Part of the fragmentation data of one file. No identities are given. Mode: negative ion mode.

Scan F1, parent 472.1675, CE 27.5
61.9883; 999

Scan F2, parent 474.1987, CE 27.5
59.0138; 33
61.9884; 999

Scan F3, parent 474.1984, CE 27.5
61.9883; 999

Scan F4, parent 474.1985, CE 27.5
61.9883; 999

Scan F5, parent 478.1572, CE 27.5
61.9883; 999

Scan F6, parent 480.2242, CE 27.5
59.0138; 999
61.9885; 395
112.9851; 294
148.8518; 264
200.0122; 253
220.0969; 277

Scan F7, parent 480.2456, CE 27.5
61.9883; 999

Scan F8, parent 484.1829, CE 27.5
59.0138; 31
61.9883; 999
299.1657; 32

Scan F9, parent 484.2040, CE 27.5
61.9883; 999

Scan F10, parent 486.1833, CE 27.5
61.9883; 999

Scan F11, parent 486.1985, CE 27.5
61.9883; 999

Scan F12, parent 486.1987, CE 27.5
59.0138; 31
61.9884; 999

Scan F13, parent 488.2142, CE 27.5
61.9884; 999

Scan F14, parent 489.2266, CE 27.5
121.1025; 74
125.0971; 33
185.1184; 82
291.1968; 999
292.2001; 49

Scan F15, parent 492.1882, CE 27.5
61.9884; 408
148.8881; 340
214.2695; 372
245.1184; 999
245.8027; 340
248.1702; 313
268.7826; 368
345.1619; 326
350.0906; 381
352.8350; 378
465.8508; 347
472.0026; 379
483.0224; 435

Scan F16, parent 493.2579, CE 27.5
171.1025; 191
197.0222; 88
211.1333; 33
277.2179; 195
295.2279; 999
296.2290; 54
318.8475; 36
493.2590; 79

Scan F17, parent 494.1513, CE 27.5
61.9883; 999
121.0295; 34
197.0457; 74
198.0490; 54

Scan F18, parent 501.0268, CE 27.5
59.0139; 923
157.0358; 38
174.9927; 233
201.0257; 384
217.0031; 999
292.9626; 34
343.0384; 37
359.0149; 642
360.0169; 53

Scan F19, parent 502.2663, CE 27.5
61.9883; 999

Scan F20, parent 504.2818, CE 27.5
61.9883; 999
279.2316; 32

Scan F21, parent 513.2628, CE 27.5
71.9933; 917
150.9156; 999
195.8067; 973
207.9184; 976

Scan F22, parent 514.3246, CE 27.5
61.9883; 999

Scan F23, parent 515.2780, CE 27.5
61.9884; 834
96.0018; 999
197.8698; 796
199.2477; 927

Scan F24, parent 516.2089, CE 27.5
61.9884; 999

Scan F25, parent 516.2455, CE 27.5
61.9883; 999

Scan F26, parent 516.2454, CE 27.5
61.9884; 999

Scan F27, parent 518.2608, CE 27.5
61.9883; 999

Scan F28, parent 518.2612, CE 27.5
61.9884; 999

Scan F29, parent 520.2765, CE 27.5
61.9883; 999

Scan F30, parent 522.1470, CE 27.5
59.0138; 230
61.9883; 999

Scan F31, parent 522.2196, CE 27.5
59.0138; 44
61.9884; 999

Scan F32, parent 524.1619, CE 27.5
61.9883; 999
461.1671; 75

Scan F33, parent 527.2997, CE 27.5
55.3668; 810
58.3563; 830
70.6332; 809
110.4687; 851
135.0447; 875
145.1592; 828
185.6784; 791
262.4057; 920
461.1009; 999

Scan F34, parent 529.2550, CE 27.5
78.9591; 76
110.9854; 39
167.0116; 32
185.0220; 33
279.2331; 999
280.2362; 47
447.2519; 261

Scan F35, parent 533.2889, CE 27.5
78.9592; 85
110.9853; 55
185.0220; 55
199.1341; 176
279.1971; 91
279.2333; 41
347.2600; 52
365.2699; 999
366.2737; 62
533.2892; 161

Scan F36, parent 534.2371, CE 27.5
78.9591; 100
214.0488; 32
279.2332; 999
280.2356; 45
337.1906; 40
365.2699; 71
366.2732; 130
476.2785; 285
534.2314; 122

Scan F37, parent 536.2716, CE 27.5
61.9883; 999

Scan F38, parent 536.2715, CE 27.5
61.9883; 999

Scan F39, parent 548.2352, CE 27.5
61.9883; 999

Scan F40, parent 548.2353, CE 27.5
61.9883; 999

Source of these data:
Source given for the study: Leonurus japonicus
Mass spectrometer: Q Exactive
Title: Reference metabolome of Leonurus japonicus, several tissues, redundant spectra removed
